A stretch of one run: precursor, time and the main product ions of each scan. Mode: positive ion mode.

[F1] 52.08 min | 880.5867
main peaks [10-100%]: 229.2670	253.2052	309.3496	557.5432	601.7402	603.9434	623.8345	624.7725	625.8360	705.7865	764.7089	776.8751	804.7908	821.7194	822.9060	832.8224	837.1066	845.7902	848.9531	856.1295	863.1884	864.0144. other peaks [0-10%]: 335.3469	659.8801	690.7169	695.9667	852.1719	872.0739.

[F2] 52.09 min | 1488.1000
main peaks [10-100%]: 706.7862	720.8140	782.8162	796.8418. other peaks [0-10%]: 730.7799	731.8083	756.8300	757.8561	889.9139	965.9623	1429.4912.

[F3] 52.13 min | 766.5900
main peaks [10-100%]: 129.0549	146.9814	184.0730	233.0671	561.4843	583.4681	707.4523. other peaks [0-10%]: 97.8543	105.0344	144.9126	173.9724	197.8768	211.2531	211.8954	259.8016	295.8449	339.3100	375.6955	377.2755	434.3792	465.9801	556.9714	576.9555	639.7599	668.4442	728.9038.

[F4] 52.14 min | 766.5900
main peaks [10-100%]: 581.7407	583.7391	625.7267	707.6863	708.7654	748.6343	749.7266. other peaks [0-10%]: 184.1639	390.3884	579.8221	580.7775	594.7477	709.7542	723.8907	731.4683.

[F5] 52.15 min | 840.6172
main peaks [10-100%]: 184.1278	309.3699	560.7534	653.7637	654.6387	655.7895	707.9084	708.8872	709.8588	782.8533	808.9126	822.7753. other peaks [0-10%]: 255.1912	559.7773	585.6470	660.8274	699.9155	706.8335	781.9253	824.1324.

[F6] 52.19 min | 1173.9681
main peaks [10-100%]: 256.9087	283.3048	467.6986	468.7619	501.8572	550.7963	688.9045	704.3861	706.8167	708.7523	731.9099	748.7244	752.7141	776.0161	809.7626	831.9019	899.4320	941.9835	991.2202	1035.1539	1041.8613	1060.6797	1082.4742	1101.9293	1114.2440	1115.2665	1134.4189	1157.0952.

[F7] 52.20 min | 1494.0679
main peaks [10-100%]: 706.7946	707.7579	708.9587	731.8016	787.8978	788.9581	789.9883	802.9442	889.9930	891.8534. other peaks [0-10%]: 710.2222	721.8153	723.0096	730.8218	733.8517	748.9127	785.0529	785.8693	786.8174	900.0045	972.0654	975.7349	1410.0886	1418.5265	1435.5348	1436.5057	1476.0087	1476.7496.

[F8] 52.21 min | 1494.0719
main peaks [10-100%]: 706.8955	707.8600	708.7864	721.8099	731.8957	763.2516	785.9797	786.9401	787.9855	788.9293	800.9663	801.9404	803.0555	1116.1002. other peaks [0-10%]: 709.9178	710.7750	720.8441	733.3074	763.9573	780.8374	783.8943	784.9008	831.9730	889.9084	891.1041	1307.5026	1434.6433	1475.5869.

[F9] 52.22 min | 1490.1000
main peaks [10-100%]: 706.7661	707.7431	708.7458	721.7396	782.7826	783.8069	784.7677	796.8160	797.7992. other peaks [0-10%]: 720.7568	798.8318	889.9032	890.9600	965.8527	966.9275	1430.4773	1431.3983.

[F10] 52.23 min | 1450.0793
main peaks [10-100%]: 706.7963	707.7960	720.7992	744.8070	745.8058	758.8259. other peaks [0-10%]: 721.9253	759.7993	889.8406	927.9259	1391.3872	1392.4176.

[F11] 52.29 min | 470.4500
main peaks [10-100%]: 329.3246	368.3524	369.3558	370.3587	470.4478. other peaks [0-10%]: 123.1168	311.2944	312.2978	313.3007	328.3210	330.3276	413.3824.

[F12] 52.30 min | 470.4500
main peaks [10-100%]: 217.2339	327.6859	414.4788	415.1229	452.6845. other peaks [0-10%]: 189.1897	218.1847	314.1384	356.4271	371.8733.

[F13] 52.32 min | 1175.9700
main peaks [10-100%]: 469.4608	504.5285	557.8195	565.5282	573.3562	707.7759	708.9307	757.8817	791.9436	838.1901	868.7321	935.1151	951.8619	987.0159	989.7301	1016.9678	1037.2167	1116.1793	1158.3275. other peaks [0-10%]: 448.2646	539.5024	601.7739	723.0370	940.9385	1018.2416	1100.0642	1120.2341	1134.3759.

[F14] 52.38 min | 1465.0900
main peaks [10-100%]: 706.7880	707.7968	708.7576	721.8057	756.7966	757.8009	758.7992	759.8029	771.8108	772.8367. other peaks [0-10%]: 709.7401	720.7631	722.8915	732.8517	733.8362	770.9311	890.8817	891.9231	941.0485	941.9076	1405.5254	1406.4515.

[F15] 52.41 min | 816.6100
main peaks [10-100%]: 184.1678	629.7944	630.8320	631.8153. other peaks [0-10%]: 185.0128	561.8442	731.8611	798.8580.

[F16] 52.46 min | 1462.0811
main peaks [10-100%]: 706.7792	720.8831	756.7759	770.9272. other peaks [0-10%]: 705.9452	730.7671	732.7624	757.8016	889.9528	939.9891	1403.5198.

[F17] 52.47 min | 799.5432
main peaks [10-100%]: 459.4204	461.4115	781.7357. other peaks [0-10%]: 339.4202	341.4230	460.3665	462.0285.

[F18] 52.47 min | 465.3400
main peaks [10-100%]: 239.0815	240.0850	251.0815	252.0851	350.1995	351.2036	352.2097	353.2131	465.3388. other peaks [0-10%]: 253.0883	446.3249.

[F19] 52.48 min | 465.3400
main peaks [10-100%]: 350.5073	351.4859	352.4536	446.6183. other peaks [0-10%]: 353.4720.

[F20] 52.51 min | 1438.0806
main peaks [10-100%]: 706.7200	707.7394	720.7521	732.7463	733.7566	746.7910. other peaks [0-10%]: 721.7457	747.8063	889.8313	915.9025	1379.4407	1380.3824.

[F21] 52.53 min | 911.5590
main peaks [10-100%]: 283.1489	629.8170	651.7927. other peaks [0-10%]: 283.8374	650.8087	669.8079.

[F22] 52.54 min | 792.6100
main peaks [10-100%]: 184.0732	185.0767	233.0685. other peaks [0-10%]: 146.9815	186.0775	234.0708	351.2008.

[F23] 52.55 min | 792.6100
main peaks [10-100%]: 184.1158	233.1584	573.6791	605.7513	606.7939	607.7708	647.7612	707.8848	733.6621	734.8584	774.8356. other peaks [0-10%]: 185.0673	509.6519	522.5652	532.7990	552.6748	559.7485	560.8033	604.9031	609.6733	616.5988	634.7451	651.7478	705.6963	721.7789	732.6678	747.8643	757.1243.

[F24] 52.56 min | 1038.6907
main peaks [10-100%]: 534.7734	858.9775	876.8606	1007.1060	1021.0486. other peaks [0-10%]: 412.2666	436.4304	552.7316	573.6655	696.8409	714.8887	1022.4485.

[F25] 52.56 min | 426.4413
main peaks [10-100%]: 366.3692	396.4174	408.4196. other peaks [0-10%]: 106.9132	115.9445	130.0037	169.1045	201.0541	231.8157	232.8217	310.8453	343.1996	354.3732	357.9285.

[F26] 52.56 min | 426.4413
main peaks [10-100%]: 102.0349	105.0152	127.9144	145.1217	151.0185	189.1281	224.0988	308.3537	355.6601	356.6530	362.8355	381.3810	382.7021	383.8206	392.6638	410.2764.

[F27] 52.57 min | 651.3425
main peaks [10-100%]: 322.1111	633.8022	634.5138. other peaks [0-10%]: 294.7859	371.2418	594.6416	595.6276	632.8319.

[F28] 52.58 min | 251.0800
main peaks [10-100%]: 119.1198	133.1328	187.2410	191.2313	192.2134	195.2284	197.8478	205.2515	208.1660	215.2240	223.2661	235.9120. other peaks [0-10%]: 167.1815	232.2815.

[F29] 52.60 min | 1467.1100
main peaks [10-100%]: 732.8672	733.8503	734.8026	735.7693	747.8315	748.8374. other peaks [0-10%]: 746.8802	916.8973	917.8875	1407.4685.

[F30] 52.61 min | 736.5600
main peaks [10-100%]: 184.0732	185.0768	186.0775	187.0809. other peaks [0-10%]: 124.9998.

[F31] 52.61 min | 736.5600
main peaks [10-100%]: 184.1337	185.1286	186.1059	187.0353	595.7965. other peaks [0-10%]: 693.7362	718.8820.

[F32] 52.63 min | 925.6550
main peaks [10-100%]: 361.4370	587.8147	607.9011	628.7393	720.8861	755.9905	822.0482	836.0333	866.9976	867.9758	882.9618	894.0337	907.2253	908.1035. other peaks [0-10%]: 323.2679	529.8589	533.6260	601.7997	603.8658	658.7155	665.8694	746.8715	784.0297	810.0392	845.6550	866.0873	890.1357	908.9755.

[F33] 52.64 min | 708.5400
main peaks [10-100%]: 184.0730	185.0766	186.0774. other peaks [0-10%]: 708.5410.

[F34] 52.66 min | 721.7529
main peaks [10-100%]: 184.0729	185.0764	368.3891. other peaks [0-10%]: 124.9985	186.0764	198.0891	245.1554.

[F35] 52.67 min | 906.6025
main peaks [10-100%]: 281.2586	303.2896	305.9407	309.2813	310.3622	341.2159	348.3650	429.1900	434.4908	519.6024	599.7943	603.8509	608.6532	609.6037	612.8538	627.8547	640.5919	789.9399	825.7861	846.8721	847.9398	851.0394	871.9147	872.7175	874.9988	888.4694	889.0948	890.1768.

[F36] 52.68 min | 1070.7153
main peaks [10-100%]: 566.8966	584.8138	746.9242	908.9569. other peaks [0-10%]: 498.5587	907.9813	912.9320	1053.1511.

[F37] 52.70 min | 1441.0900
main peaks [10-100%]: 706.7876	707.7791	708.7917	721.8104	722.7960	732.8143	733.8184	734.7839	735.7915	747.8071	748.8120	1381.4886. other peaks [0-10%]: 709.7811	720.8273	746.8512	890.8832	891.9174	916.9349	917.8489.

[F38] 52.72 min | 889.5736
main peaks [10-100%]: 629.7397	758.8108	857.8311	871.8041. other peaks [0-10%]: 345.3875	583.6050	605.5283	609.7581	647.8306	706.7627	832.0916	844.7418.

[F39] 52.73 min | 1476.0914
main peaks [10-100%]: 732.7579	744.7825	746.7850	758.8193. other peaks [0-10%]: 733.6986	742.8162	743.8961	915.9596	927.7474	1417.4690.

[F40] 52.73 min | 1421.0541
main peaks [10-100%]: 688.7725	689.8373	714.9125	732.8995	733.8751	746.8438	916.0684	1361.4906. other peaks [0-10%]: 702.8898	703.9178	707.1033	729.9619	747.9775	773.9490	856.9508	1362.3212	1403.4127.

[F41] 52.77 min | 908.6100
main peaks [10-100%]: 584.7404	603.7145	746.6743	876.7738	890.2482	891.0033. other peaks [0-10%]: 227.2693	322.2769	324.2538	360.0146	520.7256	582.5223	585.6910	587.7965	642.8801	668.5863	722.9280	732.7974	828.1982	848.9104	849.9271	850.9050	857.7571	864.9384	867.0386	872.9042	873.9023	891.9460.

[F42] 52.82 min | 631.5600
main peaks [10-100%]: 135.1539	173.2194	177.2139	178.2027	179.1414	188.1490	189.2159	215.2605	219.2174	244.2251	247.3032	268.3005	272.3312	345.3813	346.3951	347.4041	539.7578	556.7526	557.7065	573.7914	575.7662	613.7828. other peaks [0-10%]: 146.1595	202.2583	233.2125	243.2612	328.3643	595.8387.

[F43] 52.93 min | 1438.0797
main peaks [10-100%]: 706.0795	706.8085	720.8424	732.8029	746.7993	915.8833. other peaks [0-10%]: 733.7210	889.9706	916.9755	1379.3319.

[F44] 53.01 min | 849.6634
main peaks [10-100%]: 117.1386	118.1417	184.0731. other peaks [0-10%]: 227.2005	255.2313.

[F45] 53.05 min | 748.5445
main peaks [10-100%]: 184.1892	563.7908	565.8278	607.8523	688.7523	689.7726	730.8761. other peaks [0-10%]: 185.0976	198.2254	199.2108	409.3514	564.7783	661.6859	690.6942	731.7701.

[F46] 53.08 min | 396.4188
main peaks [10-100%]: 109.1315	170.1644	178.1839	184.2181	212.2373	241.2767	254.9884	339.2911	343.7104	351.4165	377.6944.

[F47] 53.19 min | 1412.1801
main peaks [10-100%]: 705.8334	706.8192	707.7828	888.9034	889.9344	890.9185. other peaks [0-10%]: 720.8989.

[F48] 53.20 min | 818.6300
main peaks [10-100%]: 184.0877	185.1577	518.5614	558.8534	631.8630	633.8010	677.7975	732.7908	733.9055	747.8977	758.8964	759.9222	760.8667	800.9036	801.8826. other peaks [0-10%]: 186.1926	233.1983	530.6365	556.8459	562.6152	563.7827	577.8629	619.8127	630.9297	635.9938	762.8882	783.8568	789.6888.

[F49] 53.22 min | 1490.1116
main peaks [10-100%]: 732.8057	733.8192	746.8230	758.8430	759.8405	772.8392. other peaks [0-10%]: 747.8349	773.8589	915.9573	941.9299	1431.4088	1432.5729.

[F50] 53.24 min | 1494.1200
main peaks [10-100%]: 732.7822	733.7807	734.7930	735.7798	747.7928	748.8168	758.8174	759.8117	760.8098	761.7854	773.8264	774.8320	1434.4667. other peaks [0-10%]: 736.8063	746.8356	749.8107	762.7791	772.8442	775.8150	916.9629	917.8708	919.0121	942.9553	943.9238	944.9441.

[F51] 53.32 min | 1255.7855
main peaks [10-100%]: 353.3744	439.3558	645.8091	732.7996	733.7174	749.2126	758.7700	759.8367	790.8594	956.2200	1196.3273	1197.3027	1220.2766	1238.4927	1239.3174. other peaks [0-10%]: 524.9430	534.7250	720.9894	746.5339	762.9548	772.6263	843.0425	862.5582	962.3674	988.5483	1025.6591	1194.9146	1203.4150.

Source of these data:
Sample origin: Homo sapiens
Acquired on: LTQ Orbitrap Velos
Study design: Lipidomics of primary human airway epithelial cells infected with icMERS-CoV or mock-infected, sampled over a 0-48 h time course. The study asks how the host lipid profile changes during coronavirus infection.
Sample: time: 48 h; treatment: mock infection; method: lipidomics LC-MS/MS positive mode, HSS T3 column, LTQ Orbitrap Velos; material: primary human airway epithelial cells
Study: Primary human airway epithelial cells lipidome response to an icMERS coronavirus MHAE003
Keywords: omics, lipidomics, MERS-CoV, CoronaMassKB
